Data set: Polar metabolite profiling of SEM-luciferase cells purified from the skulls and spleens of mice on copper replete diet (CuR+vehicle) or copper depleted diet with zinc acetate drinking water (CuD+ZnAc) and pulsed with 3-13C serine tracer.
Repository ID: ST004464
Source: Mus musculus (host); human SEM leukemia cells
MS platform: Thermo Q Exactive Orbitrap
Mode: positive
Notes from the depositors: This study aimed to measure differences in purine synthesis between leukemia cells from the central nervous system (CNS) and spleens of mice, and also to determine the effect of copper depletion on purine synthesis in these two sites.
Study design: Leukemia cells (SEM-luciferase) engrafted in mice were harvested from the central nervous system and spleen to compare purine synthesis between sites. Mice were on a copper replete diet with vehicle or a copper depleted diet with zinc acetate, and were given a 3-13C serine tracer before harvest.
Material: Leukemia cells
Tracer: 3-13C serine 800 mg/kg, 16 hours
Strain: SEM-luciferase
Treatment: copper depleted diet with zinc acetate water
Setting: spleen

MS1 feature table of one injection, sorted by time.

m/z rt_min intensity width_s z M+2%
285.196 11.84 8.3e4 29 - -
379.005 11.84 8.2e4 13 - -
224.088 11.84 8.2e4 12 - -
188.211 11.84 8.0e4 244 - -
156.990 11.84 6.6e4 10 - -
121.028 11.84 6.3e4 15 - -
709.901 11.86 7.1e5 49 - -
357.026 11.86 4.0e5 37 - -
710.331 11.86 3.6e5 52 - -
289.971 11.86 9.7e4 8 - -
224.125 11.86 9.2e4 23 - -
436.316 11.86 7.6e4 10 - -
173.132 11.86 6.5e4 17 - -
208.131 11.86 6.5e4 24 - -
621.409 11.88 3.4e5 31 - -
621.285 11.88 3.3e5 30 - -
236.993 11.88 1.9e5 17 - -
330.994 11.88 1.2e5 13 - -
619.915 11.88 1.0e5 12 - -
343.243 11.88 8.7e4 184 - -
370.313 11.88 7.9e4 74 - -
183.039 11.88 7.5e4 68 - -
212.126 11.88 6.3e4 20 - -
154.122 11.88 6.3e4 6 - -
220.130 11.88 6.1e4 29 - -
365.030 11.89 6.0e5 13 - -
710.475 11.89 2.6e5 17 - -
243.020 11.89 8.8e4 16 - -
399.977 11.89 7.8e4 10 - -
96.044 11.89 6.4e4 8 - -
202.107 11.89 6.1e4 10 - -
387.012 11.91 9.2e4 13 - -
340.071 11.91 9.0e4 13 - -
205.153 11.91 8.3e4 15 - -
210.098 11.91 6.4e4 7 - -
180.086 11.93 1.6e5 92 - -
149.117 11.93 7.9e4 41 - -
708.333 11.93 7.2e4 12 - -
164.070 11.95 7.1e4 16 - -
262.043 11.97 4.6e5 28 - -
606.050 11.97 2.9e5 14 - -
362.027 11.97 2.6e5 19 - -
404.003 11.97 2.2e5 27 - -
709.615 11.97 2.0e5 42 - -
823.564 11.97 1.7e5 16 - -
283.181 11.97 9.3e4 41 - -
706.479 11.97 8.7e4 15 - -
140.070 11.97 7.7e4 8 - -
198.075 11.97 7.2e4 81 - -
258.162 11.97 7.0e4 28 - -
350.055 11.97 6.6e4 13 - -
230.134 11.97 6.4e4 12 - -
787.572 11.97 6.3e4 10 - -
505.942 11.99 5.3e5 16 1 -
828.059 11.99 4.3e5 26 3 -
398.974 11.99 3.9e5 19 - -
437.067 11.99 2.6e5 79 - -
396.373 11.99 2.5e5 386 - -
993.683 11.99 1.8e5 24 - -
340.987 11.99 1.6e5 29 - -
527.923 11.99 1.4e5 15 - -
477.055 11.99 1.3e5 33 - -
271.219 11.99 9.3e4 54 - -
366.281 11.99 8.8e4 73 - -
160.060 11.99 8.8e4 24 - -
176.102 11.99 8.4e4 16 - -
222.146 11.99 7.9e4 7 - -
134.044 11.99 7.5e4 15 - -
191.142 11.99 6.8e4 22 - -
254.169 11.99 6.6e4 14 - -
139.075 11.99 6.1e4 9 - -
234.072 12.01 2.2e5 26 - -
994.084 12.01 1.9e5 9 - -
993.282 12.01 1.7e5 17 - -
119.085 12.01 1.6e5 13 - -
194.084 12.01 1.5e5 28 - -
823.396 12.01 1.0e5 8 3 -
823.899 12.01 1.0e5 12 - -
287.242 12.01 9.8e4 172 - -
249.018 12.01 9.4e4 10 - -
114.066 12.01 9.0e4 132 - -
204.085 12.01 7.9e4 37 - -
118.090 12.01 7.4e4 14 - -
128.034 12.01 7.3e4 28 - -
362.968 12.01 6.8e4 15 - -
206.053 12.03 1.7e5 17 - -
993.884 12.03 1.5e5 43 - -
333.072 12.03 8.7e4 28 - -
297.231 12.03 6.3e4 14 - -
827.891 12.05 4.0e5 27 3 -
284.982 12.05 2.7e5 19 - -
266.043 12.05 1.6e5 12 - -
270.998 12.05 1.6e5 12 - -
322.979 12.05 1.5e5 20 - -
219.054 12.05 1.1e5 38 - -
413.984 12.05 1.0e5 59 - -
286.970 12.05 8.9e4 12 - -
283.069 12.05 8.7e4 47 - -
163.111 12.05 7.6e4 87 - -
443.279 12.07 3.3e5 126 - -
827.724 12.07 2.2e5 15 1 -
262.880 12.07 1.5e5 65 - -
259.931 12.07 1.4e5 16 - -
324.045 12.07 1.1e5 24 - -
228.118 12.07 1.0e5 151 - -
430.267 12.07 8.0e4 39 - -
181.990 12.07 7.9e4 17 - -
216.156 12.07 6.9e4 40 - -
428.059 12.09 3.8e5 17 - -
464.912 12.09 1.7e5 20 - -
712.473 12.09 1.6e5 12 - -
292.979 12.09 1.1e5 12 - -
427.062 12.09 9.7e4 20 - -
455.077 12.09 8.2e4 16 - -
172.115 12.09 7.5e4 15 - -
214.142 12.09 6.9e4 60 - -
365.087 12.09 6.5e4 12 - -
298.175 12.09 6.4e4 19 - -
830.557 12.11 1.0e5 21 3 -
241.150 12.11 6.7e4 21 - -
830.725 12.13 1.3e5 30 - -
118.079 12.13 8.9e4 78 - -
209.043 12.13 6.8e4 29 - -
712.617 12.15 9.9e4 16 - -
152.106 12.15 7.2e4 8 - -
810.568 12.15 7.1e4 26 - -
240.155 12.15 6.8e4 12 - -
319.051 12.15 6.5e4 13 - -
200.091 12.15 6.2e4 14 - -
429.264 12.17 2.8e5 138 - -
712.330 12.19 1.7e5 42 - -
218.984 12.19 1.4e5 11 - -
433.014 12.19 9.1e4 14 - -
415.251 12.19 9.1e4 85 - -
175.180 12.19 8.1e4 49 - -
284.187 12.19 6.2e4 16 - -
315.068 12.21 1.8e5 44 - -
400.067 12.21 8.4e4 8 - -
185.164 12.21 6.1e4 11 - -
263.080 12.22 2.1e5 12 - -
344.033 12.22 1.6e5 8 - -
621.034 12.22 1.1e5 20 - -
424.342 12.22 1.0e5 151 - -
266.959 12.22 8.2e4 72 - -
296.034 12.22 6.9e4 11 - -
177.142 12.22 6.3e4 21 - -
621.285 12.24 2.3e5 9 - -
444.283 12.24 1.8e5 249 - -
486.034 12.24 1.8e5 12 - -
480.069 12.24 1.7e5 19 - -
119.085 12.24 1.5e5 14 - -
399.372 12.24 6.6e4 19 - -
328.061 12.26 6.5e5 12 1 -
407.021 12.26 6.4e5 15 1 -
463.045 12.26 7.7e4 21 - -
489.332 12.26 7.6e4 194 - -
210.074 12.26 6.3e4 16 - -
145.985 12.26 6.2e4 36 - -
457.294 12.28 1.4e5 81 - -
429.000 12.28 8.4e4 6 - -
422.995 12.28 7.1e4 9 - -
621.160 12.30 1.6e5 59 2 -
446.360 12.30 6.2e4 6 - -
461.181 12.30 6.1e4 80 - -
369.231 12.32 3.1e5 26 1 -
988.802 12.32 9.4e4 11 - -
710.761 12.32 7.5e4 12 - -
367.032 12.32 6.4e4 22 - -
330.250 12.32 6.1e4 26 - -
118.090 12.34 1.1e5 32 - -
618.040 12.34 9.4e4 12 - -
123.116 12.34 6.9e4 8 - -
179.034 12.36 8.9e4 25 - -
512.382 12.36 6.1e4 14 - -
189.159 12.38 7.5e5 25 1 -
712.186 12.38 1.8e5 23 - -
988.446 12.38 8.6e4 8 - -
142.141 12.38 7.7e4 203 - -
185.128 12.38 7.7e4 23 - -
283.948 12.38 6.8e4 7 - -
156.990 12.38 6.6e4 21 - -
101.115 12.38 6.2e4 25 - -
238.085 12.38 6.1e4 12 - -
617.789 12.40 1.1e5 18 - -
149.059 12.40 6.7e4 15 - -
988.684 12.42 1.2e5 32 - -
424.079 12.44 1.8e5 13 - -
357.233 12.44 1.6e5 28 - -
112.086 12.46 9.7e4 77 - -
183.964 12.46 8.9e4 128 - -
386.143 12.46 7.5e4 127 - -
710.618 12.48 1.2e5 27 - -
382.111 12.48 9.5e4 183 - -
240.191 12.48 6.4e4 23 - -
212.126 12.50 6.1e4 73 - -
988.507 12.52 1.2e5 11 - -
988.624 12.56 1.4e5 8 - -
409.037 12.56 7.7e4 11 - -
172.140 12.58 6.4e4 18 - -
162.961 12.60 6.8e4 18 - -
